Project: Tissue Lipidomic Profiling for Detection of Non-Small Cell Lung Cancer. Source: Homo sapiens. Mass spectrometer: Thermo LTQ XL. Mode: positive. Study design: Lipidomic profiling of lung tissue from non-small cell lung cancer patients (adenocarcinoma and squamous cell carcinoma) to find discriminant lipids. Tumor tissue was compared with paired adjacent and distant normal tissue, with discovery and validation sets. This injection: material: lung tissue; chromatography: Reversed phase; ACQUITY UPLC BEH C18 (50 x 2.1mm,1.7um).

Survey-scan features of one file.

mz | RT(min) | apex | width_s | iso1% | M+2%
158.1539 | 11.22 | 5.9e5 | 37 | - | -
774.5396 | 11.22 | 5.5e5 | 62 | - | -
116.0708 | 11.22 | 4.7e5 | 30 | - | -
568.5662 | 11.23 | 3.9e6 | 23 | 51 | -
790.6542 | 11.23 | 1.1e6 | 26 | 64 | -
151.0614 | 11.23 | 6.8e5 | 166 | - | -
104.0710 | 11.23 | 5.9e5 | 37 | - | -
732.6117 | 11.25 | 2.1e6 | 85 | - | -
598.5768 | 11.25 | 1.6e6 | 26 | - | -
772.5248 | 11.25 | 7.0e5 | 114 | - | -
659.5971 | 11.25 | 6.9e5 | 29 | - | -
681.5810 | 11.25 | 6.0e5 | 26 | - | -
783.6549 | 11.27 | 9.4e5 | 13 | - | -
866.5874 | 11.27 | 8.6e5 | 59 | - | -
330.3367 | 11.27 | 5.2e5 | 15 | - | -
429.4052 | 11.27 | 4.8e5 | 6 | - | -
691.5269 | 11.29 | 1.4e6 | 21 | - | -
783.6340 | 11.29 | 8.8e5 | 33 | - | -
792.6656 | 11.29 | 5.1e5 | 7 | - | -
686.5714 | 11.31 | 6.0e6 | 22 | 53 | -
830.6465 | 11.31 | 1.9e6 | 21 | 54 | 26
667.5268 | 11.31 | 1.6e6 | 21 | - | -
624.5559 | 11.31 | 9.2e5 | 16 | - | -
677.5307 | 11.31 | 6.7e5 | 23 | - | -
386.3531 | 11.31 | 6.1e5 | 33 | - | -
590.5483 | 11.31 | 6.0e5 | 21 | - | -
805.6368 | 11.31 | 5.6e5 | 35 | - | -
629.5113 | 11.31 | 5.5e5 | 20 | - | -
271.2266 | 11.31 | 4.5e5 | 8 | - | -
103.1121 | 11.33 | 4.4e6 | 8 | - | -
848.6147 | 11.33 | 1.0e6 | 20 | - | -
634.5839 | 11.33 | 5.4e5 | 19 | - | -
830.6047 | 11.33 | 5.3e5 | 22 | - | -
502.2927 | 11.33 | 4.5e5 | 7 | - | -
662.5712 | 11.35 | 5.7e6 | 26 | 49 | -
808.6665 | 11.35 | 4.9e6 | 25 | 47 | -
894.6204 | 11.35 | 7.0e5 | 13 | - | -
683.5000 | 11.37 | 8.3e5 | 13 | - | -
980.6890 | 11.37 | 5.2e5 | 26 | - | -
625.5586 | 11.37 | 4.8e5 | 12 | - | -
651.5667 | 11.37 | 4.8e5 | 22 | - | -
763.6564 | 11.39 | 2.8e6 | 21 | - | -
900.6833 | 11.39 | 2.5e6 | 25 | 66 | 24
849.6558 | 11.41 | 1.8e6 | 25 | - | -
633.5802 | 11.41 | 1.4e6 | 21 | - | -
594.5816 | 11.41 | 7.8e5 | 12 | - | -
832.5822 | 11.41 | 6.8e5 | 52 | - | -
868.6689 | 11.41 | 6.8e5 | 59 | - | -
689.5898 | 11.41 | 6.6e5 | 30 | - | -
103.1122 | 11.43 | 4.3e6 | 13 | - | -
708.5090 | 11.43 | 7.1e5 | 25 | - | -
109.1015 | 11.43 | 5.0e5 | 18 | - | -
366.1086 | 11.43 | 5.0e5 | 13 | - | -
377.2182 | 11.43 | 4.7e5 | 35 | - | -
575.5590 | 11.43 | 4.5e5 | 14 | - | -
822.6542 | 11.45 | 2.7e6 | 16 | - | -
782.6505 | 11.45 | 2.1e6 | 25 | - | -
579.5336 | 11.45 | 4.8e5 | 9 | - | -
848.6517 | 11.47 | 3.0e6 | 40 | - | -
668.5298 | 11.47 | 6.5e5 | 20 | - | -
170.1175 | 11.47 | 5.2e5 | 22 | - | -
738.5812 | 11.47 | 5.2e5 | 56 | - | -
102.0918 | 11.49 | 4.8e6 | 54 | - | -
804.5867 | 11.49 | 1.5e6 | 27 | - | -
892.6771 | 11.51 | 9.6e5 | 39 | - | -
732.5848 | 11.51 | 5.5e5 | 15 | - | -
370.3549 | 11.51 | 5.4e5 | 32 | - | -
602.5860 | 11.51 | 5.1e5 | 12 | - | -
199.9142 | 11.51 | 4.7e5 | 19 | - | -
868.6056 | 11.53 | 2.7e6 | 20 | 53 | -
799.6037 | 11.53 | 1.8e6 | 18 | - | -
835.6630 | 11.53 | 1.3e6 | 38 | 54 | -
236.1492 | 11.53 | 1.1e6 | 48 | - | -
756.5505 | 11.55 | 3.4e6 | 124 | - | -
870.6208 | 11.55 | 3.1e6 | 50 | - | -
853.6767 | 11.55 | 1.4e6 | 43 | 61 | -
158.1539 | 11.55 | 5.0e5 | 31 | - | -
773.7260 | 11.57 | 7.4e5 | 29 | - | -
227.0702 | 11.57 | 5.3e5 | 37 | - | -
620.5977 | 11.59 | 1.2e6 | 29 | - | -
173.1172 | 11.59 | 7.0e5 | 181 | - | -
612.5920 | 11.59 | 4.4e5 | 15 | - | -
805.5933 | 11.61 | 9.5e5 | 15 | - | -
443.4039 | 11.61 | 8.4e5 | 40 | - | -
1135.7890 | 11.61 | 7.1e5 | 16 | - | -
279.1589 | 11.62 | 7.6e5 | 135 | - | -
275.2773 | 11.62 | 5.4e5 | 39 | - | -
251.1852 | 11.62 | 5.2e5 | 18 | - | -
796.6365 | 11.64 | 2.0e6 | 14 | - | -
822.6394 | 11.64 | 1.8e6 | 6 | - | -
871.6235 | 11.64 | 1.6e6 | 38 | - | -
670.6130 | 11.64 | 6.0e5 | 18 | - | -
429.4052 | 11.64 | 4.8e5 | 15 | - | -
580.5660 | 11.66 | 2.7e6 | 21 | 41 | -
835.6025 | 11.66 | 5.2e5 | 23 | - | -
118.0653 | 11.68 | 7.0e5 | 129 | - | -
630.6178 | 11.68 | 6.5e5 | 27 | - | -
621.6005 | 11.68 | 6.0e5 | 26 | - | -
286.2376 | 11.68 | 5.9e5 | 18 | - | -
865.5787 | 11.68 | 4.5e5 | 18 | - | -
629.5485 | 11.70 | 1.2e6 | 48 | 60 | -
602.5478 | 11.70 | 9.0e5 | 31 | - | -
122.0714 | 11.70 | 8.8e5 | 108 | - | -
132.1019 | 11.70 | 5.8e5 | 49 | - | -
705.5583 | 11.70 | 5.6e5 | 12 | - | -
104.1155 | 11.70 | 5.1e5 | 43 | - | -
773.7123 | 11.70 | 5.1e5 | 8 | - | -
802.6310 | 11.72 | 6.5e6 | 35 | 52 | -
795.6354 | 11.72 | 4.9e6 | 26 | - | -
562.5553 | 11.72 | 2.0e6 | 25 | 44 | -
805.6781 | 11.74 | 5.6e6 | 38 | - | -
847.6647 | 11.74 | 1.5e6 | 26 | - | -
144.9821 | 11.74 | 1.4e6 | 97 | - | -
828.6469 | 11.74 | 7.9e5 | 56 | - | -
893.6816 | 11.74 | 6.4e5 | 33 | - | -
244.1906 | 11.74 | 5.7e5 | 9 | - | -
856.6197 | 11.74 | 5.6e5 | 14 | - | -
130.0863 | 11.74 | 5.2e5 | 13 | - | -
721.5072 | 11.76 | 2.0e6 | 131 | - | -
271.2266 | 11.76 | 5.3e5 | 77 | - | -
806.6818 | 11.80 | 3.0e6 | 27 | 28 | -
874.6674 | 11.80 | 2.5e6 | 26 | 59 | -
828.6934 | 11.80 | 8.7e5 | 29 | - | -
103.1122 | 11.82 | 4.5e6 | 20 | - | -
804.6338 | 11.82 | 1.4e6 | 50 | - | -
554.4965 | 11.82 | 9.8e5 | 27 | 47 | -
768.6330 | 11.82 | 8.3e5 | 29 | 51 | -
284.3311 | 11.82 | 7.0e5 | 105 | - | -
721.6435 | 11.82 | 6.0e5 | 47 | - | -
722.5080 | 11.84 | 1.2e6 | 39 | - | -
690.6505 | 11.84 | 6.5e5 | 15 | - | -
162.0760 | 11.84 | 5.7e5 | 8 | - | -
633.6017 | 11.86 | 2.3e6 | 34 | 23 | -
408.3358 | 11.86 | 4.7e5 | 8 | - | -
866.6626 | 11.88 | 3.9e6 | 59 | 68 | -
614.5867 | 11.88 | 2.8e6 | 31 | 48 | -
620.5603 | 11.88 | 1.1e6 | 29 | - | -
858.7130 | 11.88 | 7.7e5 | 34 | - | -
428.3846 | 11.88 | 6.4e5 | 69 | - | -
736.6089 | 11.88 | 5.2e5 | 21 | - | -
798.5394 | 11.88 | 4.5e5 | 23 | - | -
821.6499 | 11.90 | 6.4e6 | 47 | 50 | 15
651.5320 | 11.90 | 8.7e5 | 33 | - | -
625.5165 | 11.90 | 7.6e5 | 26 | - | -
808.6299 | 11.90 | 5.8e5 | 12 | - | -
632.5971 | 11.92 | 5.3e6 | 33 | - | -
832.5816 | 11.92 | 7.9e5 | 8 | - | -
415.3891 | 11.92 | 5.8e5 | 81 | - | -
612.5925 | 11.92 | 4.6e5 | 14 | - | -
686.6028 | 11.92 | 4.6e5 | 16 | - | -
770.6032 | 11.94 | 4.6e6 | 25 | 48 | -
655.5832 | 11.94 | 1.5e6 | 22 | - | -
588.5704 | 11.94 | 1.2e6 | 23 | - | -
857.7099 | 11.94 | 1.1e6 | 28 | - | -
646.5764 | 11.96 | 1.2e6 | 24 | 54 | -
366.1394 | 11.96 | 9.3e5 | 40 | - | -
799.6025 | 11.96 | 8.4e5 | 19 | - | -
665.6268 | 11.96 | 6.4e5 | 34 | - | -
748.6908 | 11.96 | 4.9e5 | 16 | - | -
751.6299 | 11.98 | 1.8e6 | 35 | - | -
200.1645 | 11.98 | 1.1e6 | 118 | - | -
780.6303 | 11.98 | 6.7e5 | 73 | - | -
798.6787 | 11.98 | 5.3e5 | 39 | - | -
780.6669 | 11.98 | 5.0e5 | 23 | - | -
872.6514 | 11.98 | 4.9e5 | 13 | - | -
654.5793 | 12.00 | 3.0e6 | 26 | - | -
122.0813 | 12.02 | 5.2e6 | 73 | - | -
606.5818 | 12.02 | 2.2e6 | 33 | 41 | -
615.4958 | 12.02 | 1.2e6 | 15 | - | -
664.6223 | 12.02 | 8.5e5 | 38 | - | -
116.0708 | 12.02 | 5.2e5 | 13 | - | -
844.6864 | 12.04 | 2.0e6 | 28 | - | -
318.3002 | 12.04 | 1.7e6 | 137 | - | -
662.6021 | 12.04 | 5.0e5 | 5 | - | -
614.5478 | 12.04 | 4.9e5 | 14 | - | -
589.5746 | 12.06 | 6.3e5 | 15 | - | -
628.5636 | 12.08 | 1.3e6 | 25 | - | -
466.4979 | 12.08 | 7.3e5 | 12 | - | -
823.6023 | 12.08 | 5.7e5 | 20 | - | -
125.0711 | 12.08 | 5.4e5 | 49 | - | -
593.5695 | 12.08 | 5.0e5 | 23 | - | -
607.4697 | 12.09 | 2.4e6 | 22 | - | -
167.0127 | 12.09 | 1.2e6 | 139 | - | -
667.5844 | 12.09 | 6.7e5 | 48 | - | -
795.5681 | 12.09 | 5.5e5 | 34 | - | -
103.1122 | 12.11 | 4.2e6 | 14 | - | -
551.5032 | 12.11 | 2.5e6 | 34 | - | -
1160.0025 | 12.11 | 1.4e6 | 16 | 105 | 45
734.6003 | 12.11 | 1.2e6 | 18 | - | -
845.6898 | 12.11 | 1.2e6 | 25 | - | -
146.1651 | 12.11 | 9.0e5 | 59 | - | -
295.2268 | 12.11 | 6.8e5 | 41 | - | -
650.5713 | 12.11 | 6.0e5 | 26 | - | -
757.6220 | 12.11 | 5.9e5 | 14 | - | -
628.3745 | 12.11 | 5.9e5 | 48 | - | -
660.5554 | 12.11 | 5.4e5 | 9 | - | -
866.5867 | 12.11 | 4.7e5 | 16 | - | -
822.6376 | 12.13 | 1.2e6 | 29 | - | -
560.5013 | 12.13 | 9.4e5 | 42 | - | -
286.2375 | 12.13 | 5.0e5 | 28 | - | -
